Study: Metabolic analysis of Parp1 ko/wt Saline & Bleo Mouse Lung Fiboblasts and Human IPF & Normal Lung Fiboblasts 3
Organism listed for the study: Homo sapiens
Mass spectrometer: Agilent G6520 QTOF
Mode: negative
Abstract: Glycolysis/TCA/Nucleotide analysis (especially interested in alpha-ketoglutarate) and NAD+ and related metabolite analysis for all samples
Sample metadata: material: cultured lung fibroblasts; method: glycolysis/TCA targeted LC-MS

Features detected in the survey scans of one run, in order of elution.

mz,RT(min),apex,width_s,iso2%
709.941,17.12,5.2e2,25,-
241.215,17.13,7.1e2,39,-
129.090,17.13,4.8e2,5,-
983.295,17.15,5.3e2,7,-
856.979,17.17,8.6e2,68,-
227.199,17.17,6.8e2,37,-
1007.996,17.17,6.5e2,24,-
572.076,17.17,5.2e2,17,-
193.052,17.20,7.9e2,12,-
238.981,17.20,5.4e2,12,-
177.039,17.22,5.1e2,10,-
392.938,17.22,4.9e2,8,-
367.087,17.22,4.7e2,7,-
316.962,17.23,6.9e2,8,-
176.984,17.23,6.2e2,15,-
116.006,17.23,6.0e2,14,-
187.098,17.23,5.6e2,14,-
940.006,17.23,4.7e2,30,-
152.043,17.23,4.6e2,13,-
543.071,17.25,8.8e2,14,-
305.025,17.25,6.8e2,9,-
462.942,17.28,9.9e2,13,-
121.032,17.28,9.5e2,11,-
171.100,17.28,6.7e2,21,-
285.101,17.30,9.6e2,63,-
237.990,17.30,6.6e2,12,-
343.013,17.30,6.2e2,5,-
299.006,17.32,7.8e2,10,-
712.127,17.32,7.4e2,13,-
459.024,17.32,7.3e2,10,-
696.139,17.33,1.1e3,16,-
313.967,17.33,7.4e2,17,-
392.947,17.33,6.9e2,9,-
130.087,17.33,6.4e2,50,-
272.881,17.35,8.2e2,23,-
267.040,17.35,7.3e2,8,-
253.214,17.35,6.0e2,22,-
78.959,17.35,5.5e2,10,-
712.140,17.35,5.1e2,20,-
531.091,17.37,9.1e2,11,-
